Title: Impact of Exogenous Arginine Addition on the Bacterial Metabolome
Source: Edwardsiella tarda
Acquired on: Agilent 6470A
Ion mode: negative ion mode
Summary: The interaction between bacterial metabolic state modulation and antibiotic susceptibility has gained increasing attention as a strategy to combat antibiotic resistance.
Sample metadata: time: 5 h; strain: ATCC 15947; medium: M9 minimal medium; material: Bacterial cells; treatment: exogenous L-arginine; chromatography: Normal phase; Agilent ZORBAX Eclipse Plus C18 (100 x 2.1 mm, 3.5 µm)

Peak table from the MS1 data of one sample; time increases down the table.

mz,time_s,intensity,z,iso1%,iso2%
816.617,303,7.6e5,-,-,-
126.904,303,7.2e5,-,-,-
1227.931,303,6.7e5,2,104,-
1269.411,303,6.6e5,2,106,-
382.550,303,6.0e5,-,-,-
590.771,303,4.9e5,2,71,-
1496.047,303,2.7e6,2,153,-
1227.438,303,9.6e5,1,72,-
561.540,303,3.9e5,-,-,-
194.045,304,2.7e6,1,10,-
997.028,304,8.4e5,3,146,-
920.875,304,7.1e5,-,-,-
540.597,304,4.7e5,2,54,-
606.158,304,4.1e5,-,-,-
107.049,305,1.9e6,1,7,-
459.683,305,7.0e5,-,-,-
611.258,305,4.3e5,-,-,-
1390.991,305,3.9e5,2,141,-
139.003,305,3.9e5,-,-,-
698.774,305,1.7e6,2,70,-
739.277,305,1.4e6,1,40,-
424.110,305,1.3e6,1,21,-
942.358,305,1.0e6,1,43,-
597.234,305,7.5e5,2,54,-
535.084,305,5.8e5,-,-,-
517.600,305,4.9e5,2,51,-
376.087,306,1.7e6,1,13,-
247.022,306,1.7e6,1,12,-
419.193,306,5.5e5,-,-,-
168.618,306,4.7e5,-,-,-
444.074,306,4.1e5,-,-,-
111.007,306,3.9e5,-,-,-
336.095,306,3.0e6,1,15,-
551.163,306,1.6e6,1,30,-
392.146,306,7.7e5,-,-,-
382.100,306,7.6e5,-,-,-
1018.359,306,7.5e5,3,131,-
422.093,306,7.0e5,-,-,-
172.024,306,6.4e5,-,-,-
138.055,306,4.0e5,-,-,-
357.089,307,3.2e6,1,10,-
479.178,307,1.4e6,1,24,-
324.094,307,8.1e5,-,-,-
223.119,307,6.7e5,-,-,-
616.174,307,5.3e5,-,-,-
110.023,307,5.3e5,-,-,-
442.121,307,4.3e5,-,-,-
131.034,308,1.9e6,-,-,-
153.018,308,1.6e6,-,-,-
195.029,308,5.3e5,-,-,-
414.546,308,4.0e5,-,-,-
267.110,308,3.3e6,1,12,-
164.926,309,6.9e5,-,-,-
808.120,309,5.5e5,1,32,-
875.852,309,5.2e5,2,80,-
651.815,309,4.0e5,2,80,-
264.074,309,2.2e6,1,10,-
731.169,309,6.3e5,1,32,-
493.241,309,4.8e5,2,68,-
464.278,309,4.1e5,-,-,-
505.109,310,3.0e6,1,17,-
750.135,310,1.8e6,1,26,8
323.088,310,9.0e5,-,-,-
436.108,310,8.9e5,-,-,-
450.163,310,7.0e5,-,-,-
265.130,310,6.0e5,-,-,-
784.151,311,2.7e6,1,29,8
677.253,311,2.2e6,1,33,-
267.051,311,6.3e5,-,-,-
737.312,311,6.0e5,1,40,-
281.025,311,1.5e6,-,-,-
220.047,311,5.6e5,-,-,-
716.323,311,5.3e5,-,-,-
671.344,311,5.0e5,2,59,-
111.007,311,4.8e5,-,-,-
635.280,312,2.2e6,2,67,-
429.110,312,1.4e6,1,15,-
803.396,312,7.2e5,1,41,-
338.110,312,5.5e5,-,-,-
496.155,312,5.4e5,-,-,-
113.007,312,3.9e5,-,-,-
234.063,313,2.6e6,1,10,-
190.073,313,7.4e5,-,-,-
279.098,313,6.4e5,-,-,-
422.157,313,4.8e5,-,-,-
256.045,313,4.5e5,-,-,-
204.052,313,1.8e6,-,-,-
157.011,313,7.4e5,-,-,-
293.151,313,7.1e5,-,-,-
126.055,313,6.7e5,-,-,-
187.060,313,6.4e5,-,-,-
352.139,313,5.4e5,-,-,-
573.782,313,4.6e5,2,70,-
203.055,313,4.0e5,-,-,-
408.177,314,1.6e6,1,23,-
112.988,314,1.3e6,-,-,-
305.968,314,7.4e5,-,-,-
875.392,314,6.9e5,1,39,-
781.065,314,6.0e5,-,-,-
304.066,314,5.6e5,-,-,-
518.262,314,3.9e5,-,-,-
112.962,314,3.8e5,-,-,-
746.375,314,3.8e5,-,-,-
411.127,315,6.0e5,-,-,-
446.168,316,1.0e6,1,24,-
636.809,316,5.9e5,2,59,-
429.013,316,5.8e5,2,33,-
376.187,316,5.5e5,-,-,-
433.136,316,4.1e5,-,-,-
832.078,316,1.7e6,1,26,-
861.032,316,1.5e6,1,37,-
436.108,316,1.1e6,-,-,-
780.438,316,8.1e5,1,42,-
850.090,316,7.5e5,1,30,-
514.287,316,4.7e5,-,-,-
638.284,316,4.6e5,-,-,-
854.060,316,4.3e5,-,-,-
826.337,316,4.3e5,-,-,-
792.392,316,4.1e5,-,-,-
658.379,316,3.8e5,-,-,-
804.355,317,1.5e6,1,40,-
237.135,317,1.1e6,-,-,-
135.044,317,8.9e5,-,-,-
598.161,317,6.2e5,2,48,-
659.302,317,4.2e5,-,-,-
421.209,317,4.2e5,-,-,-
642.359,317,3.9e5,-,-,-
249.038,317,2.1e6,-,-,-
167.031,317,9.8e5,-,-,-
280.082,317,8.9e5,-,-,-
222.077,317,5.9e5,-,-,-
202.071,317,5.8e5,-,-,-
378.167,317,5.2e5,-,-,-
541.229,317,5.1e5,-,-,-
515.118,317,4.6e5,-,-,-
244.026,317,4.1e5,-,-,-
393.142,317,3.9e5,-,-,-
203.082,318,1.8e6,-,-,-
271.070,318,1.0e6,-,-,-
413.584,318,8.7e5,2,40,-
119.049,318,5.0e5,-,-,-
227.103,318,5.0e5,-,-,-
617.331,319,3.4e6,1,34,-
687.369,319,2.0e6,1,34,-
757.386,319,9.4e5,1,38,-
487.240,319,9.1e5,-,-,-
639.313,319,7.4e5,-,-,-
572.570,319,6.6e5,2,43,-
509.189,319,6.5e5,-,-,-
580.226,319,6.0e5,-,-,-
371.101,319,5.8e5,-,-,-
355.162,319,5.5e5,-,-,-
693.312,319,5.5e5,-,-,-
537.236,319,5.2e5,-,-,-
751.574,319,4.3e5,-,-,-
509.097,319,4.3e5,-,-,-
771.884,319,4.2e5,2,110,-
524.236,319,4.2e5,-,-,-
678.810,319,4.1e5,2,68,-
700.364,319,4.0e5,-,-,-
302.991,319,4.0e5,-,-,-
455.097,319,3.2e6,1,19,-
403.162,319,2.5e6,1,18,-
176.997,319,2.1e6,-,-,-
747.333,319,2.0e6,1,37,-
143.034,319,1.5e6,-,-,-
687.297,319,1.5e6,1,31,-
134.893,319,8.7e5,-,-,-
525.340,319,7.8e5,-,-,-
427.256,319,5.9e5,-,-,-
825.451,319,4.6e5,-,-,-
669.357,319,4.4e5,-,-,-
163.001,319,4.2e5,-,-,-
495.209,319,4.2e5,-,-,-
197.007,319,4.2e5,-,-,-
823.913,319,4.1e5,2,83,-
456.210,319,4.0e5,-,-,-
306.075,319,4.0e5,-,-,-
357.089,320,1.7e6,-,-,-
549.268,320,1.4e6,1,25,-
453.082,320,1.4e6,1,18,-
379.071,320,6.5e5,-,-,-
239.000,320,6.0e5,-,-,-
692.341,320,5.5e5,2,76,-
298.140,320,5.0e5,-,-,-
452.011,320,4.9e5,-,-,-
457.058,320,4.7e5,-,-,-
1014.520,320,4.4e5,2,105,-
560.258,320,4.3e5,-,-,-
111.008,320,4.1e5,-,-,-
900.377,320,3.9e5,-,-,-
650.316,320,3.0e6,1,32,12
684.343,320,1.2e6,2,81,-
721.279,320,6.7e5,-,-,-
498.016,320,4.3e5,-,-,-
144.065,320,4.1e5,-,-,-
199.061,320,4.0e5,-,-,-
391.198,320,3.9e5,-,-,-
207.931,321,3.5e6,-,-,-
364.188,321,7.7e5,-,-,-
479.214,321,7.5e5,-,-,-
609.253,321,6.3e5,-,-,-
389.146,321,5.1e5,-,-,-
899.469,321,4.8e5,2,94,-
281.162,321,4.2e5,-,-,-
570.257,321,3.9e5,-,-,-
605.258,321,3.9e5,-,-,-
207.029,322,1.4e6,-,-,-
461.240,322,1.4e6,1,23,-
609.224,322,9.5e5,2,67,-
222.983,322,8.5e5,-,-,-
691.269,322,8.4e5,-,-,-
425.143,322,7.8e5,-,-,-
171.065,322,5.8e5,-,-,-
1017.538,322,4.6e5,2,98,-
221.045,322,4.5e5,-,-,-
109.028,322,4.4e5,-,-,-
659.311,322,3.8e5,-,-,-
217.047,322,3.8e5,-,-,-
134.046,322,3.3e6,-,-,-
624.410,322,1.7e6,1,36,-
483.619,322,9.3e5,-,-,-
311.089,322,8.1e5,-,-,-
655.378,322,7.8e5,-,-,-
390.203,322,7.3e5,-,-,-
754.898,322,6.4e5,2,95,-
1047.557,322,6.0e5,2,121,-
471.148,322,5.1e5,-,-,-
249.074,322,4.6e5,-,-,-
160.025,322,4.4e5,-,-,-
364.151,322,4.3e5,-,-,-
626.248,322,4.3e5,-,-,-
465.198,322,4.3e5,-,-,-
334.177,322,4.2e5,-,-,-
138.055,323,2.8e6,-,-,-
495.625,323,2.5e6,2,48,-
624.337,323,1.4e6,1,36,-
531.261,323,1.0e6,1,34,-
182.045,323,9.0e5,-,-,-
770.334,323,9.0e5,1,35,-
225.897,323,7.4e5,-,-,-
544.262,323,5.9e5,-,-,-
337.104,323,5.8e5,-,-,-
250.033,323,4.2e5,-,-,-
173.081,323,4.0e5,-,-,-
261.074,323,3.8e5,-,-,-
1012.038,324,1.1e6,2,91,-
427.183,324,9.3e5,-,-,-
117.054,324,7.8e5,-,-,-
735.353,324,6.8e5,2,89,-
166.995,324,6.5e5,-,-,-
201.076,324,6.2e5,-,-,-
362.952,324,5.4e5,-,-,-
433.173,324,4.7e5,-,-,-
303.913,324,4.4e5,-,-,-
668.310,324,4.2e5,2,87,-
277.123,324,1.6e6,-,-,-
302.984,324,1.5e6,1,30,-
378.203,324,9.1e5,-,-,-
406.198,324,8.1e5,-,-,-
285.908,324,8.1e5,-,-,-
381.089,324,8.1e5,-,-,-
138.018,324,7.2e5,-,-,-
671.326,324,6.8e5,-,-,-
426.199,324,6.6e5,-,-,-
487.258,324,6.3e5,-,-,-
678.346,324,5.5e5,-,-,-
435.251,324,5.5e5,-,-,-
405.250,324,5.4e5,-,-,-
203.092,324,5.4e5,-,-,-
613.357,324,5.0e5,-,-,-
760.373,324,5.0e5,-,-,-
779.398,324,4.7e5,2,79,-
775.364,324,4.5e5,-,-,-
189.076,324,4.2e5,-,-,-
493.230,324,4.2e5,-,-,-
118.991,325,1.9e6,-,-,-
488.188,325,1.2e6,-,-,-
136.039,325,1.1e6,-,-,-
314.208,325,1.1e6,-,-,-
375.131,325,1.0e6,-,-,-
512.272,325,1.0e6,-,-,-
422.193,325,7.8e5,-,-,-
429.199,325,6.6e5,-,-,-
546.221,325,6.6e5,-,-,-
485.273,325,6.2e5,-,-,-
506.262,325,5.7e5,-,-,-
573.268,325,5.2e5,-,-,-
516.303,325,4.5e5,-,-,-
444.246,325,4.5e5,-,-,-
158.081,325,4.1e5,-,-,-
407.192,325,3.9e5,-,-,-
518.262,325,3.3e6,1,26,-
255.089,325,1.4e6,-,-,-
593.294,325,1.3e6,1,30,-
641.364,325,1.3e6,-,-,-
235.003,325,1.2e6,-,-,-
172.097,325,1.0e6,-,-,-
363.120,325,9.4e5,-,-,-
552.229,325,9.0e5,-,-,-
477.163,325,8.8e5,-,-,-
421.137,325,8.7e5,-,-,-
204.992,325,6.8e5,-,-,-
390.169,325,6.7e5,-,-,-
566.246,325,6.0e5,-,-,-
569.331,325,5.3e5,-,-,-
468.319,325,5.1e5,-,-,-
479.299,325,4.9e5,-,-,-
162.981,326,3.2e6,-,-,-
179.034,326,2.5e6,-,-,-
385.246,326,1.7e6,-,-,-
257.068,326,1.7e6,-,-,-
484.278,326,1.6e6,-,-,-
502.288,326,1.5e6,1,27,-
501.268,326,1.1e6,-,-,-
263.140,326,9.7e5,-,-,-
216.992,326,9.4e5,-,-,-
302.151,326,8.0e5,-,-,-
251.056,326,7.7e5,-,-,-
120.989,326,6.9e5,-,-,-
704.825,326,6.3e5,2,99,-
118.029,326,6.0e5,-,-,-
492.283,326,5.8e5,-,-,-
386.158,326,5.4e5,-,-,-
496.325,326,5.0e5,-,-,-
605.292,326,4.7e5,-,-,-
455.251,326,4.3e5,-,-,-
342.167,326,4.2e5,-,-,-
592.262,327,3.0e6,1,31,-
583.310,327,2.6e6,1,28,-
373.115,327,2.4e6,1,19,-
151.039,327,2.3e6,-,-,-
521.105,327,2.0e6,1,21,-
516.267,327,1.9e6,1,25,-
419.121,327,1.4e6,-,-,-
380.181,327,1.3e6,-,-,-
283.083,327,8.4e5,-,-,-
947.875,327,6.0e5,2,112,-
241.073,327,4.7e5,-,-,-
563.284,327,4.6e5,-,-,-
219.027,327,4.0e5,-,-,-
428.251,327,2.1e6,1,18,-
458.262,327,1.7e6,1,23,-
544.299,327,1.4e6,1,30,-
702.384,327,9.7e5,-,-,-
492.210,327,9.7e5,-,-,-
556.297,327,9.3e5,-,-,-
806.913,327,8.5e5,2,95,-
392.183,327,8.4e5,-,-,-
233.103,327,6.9e5,-,-,-
453.178,327,6.0e5,-,-,-
514.287,327,5.6e5,-,-,-
812.382,327,5.5e5,-,-,-
701.337,327,5.5e5,-,-,-
441.271,327,5.5e5,-,-,-
422.157,327,4.6e5,-,-,-
573.327,327,4.2e5,-,-,-
504.246,327,4.0e5,-,-,-
515.283,328,1.9e6,-,-,-
408.177,328,1.5e6,-,-,-
343.198,328,1.3e6,-,-,-
283.070,328,1.1e6,-,-,-
756.392,328,1.1e6,1,38,-
356.148,328,9.7e5,-,-,-
856.949,328,9.1e5,2,148,-
369.143,328,5.6e5,-,-,-
529.299,328,5.5e5,-,-,-
543.279,328,5.2e5,-,-,-
878.436,328,5.2e5,-,-,-
520.278,328,5.1e5,-,-,-
529.263,328,5.1e5,-,-,-
487.240,328,4.8e5,-,-,-
610.357,328,4.8e5,-,-,-
486.292,328,4.5e5,-,-,-
884.451,328,4.4e5,-,-,-
471.257,328,4.1e5,-,-,-
856.453,329,3.1e6,1,44,-
149.023,329,2.9e6,-,-,-
243.171,329,2.1e6,-,-,-
489.272,329,1.1e6,-,-,-
312.156,329,1.1e6,-,-,-
286.177,329,1.0e6,-,-,-
527.212,329,9.7e5,-,-,-
316.187,329,9.6e5,-,-,-
169.991,329,9.2e5,-,-,-
773.387,329,8.7e5,-,-,-
790.383,329,8.1e5,-,-,-
217.012,329,7.0e5,-,-,-
473.261,329,6.8e5,-,-,-
687.333,329,6.1e5,-,-,-
348.192,329,5.8e5,-,-,-
615.301,329,5.4e5,-,-,-
108.044,329,5.3e5,-,-,-
663.337,329,4.8e5,-,-,-
645.289,329,4.8e5,-,-,-
536.235,329,4.5e5,-,-,-
634.289,329,4.0e5,-,-,-
300.193,329,2.1e6,-,-,-
584.785,329,1.9e6,2,47,-
126.001,329,9.9e5,-,-,-
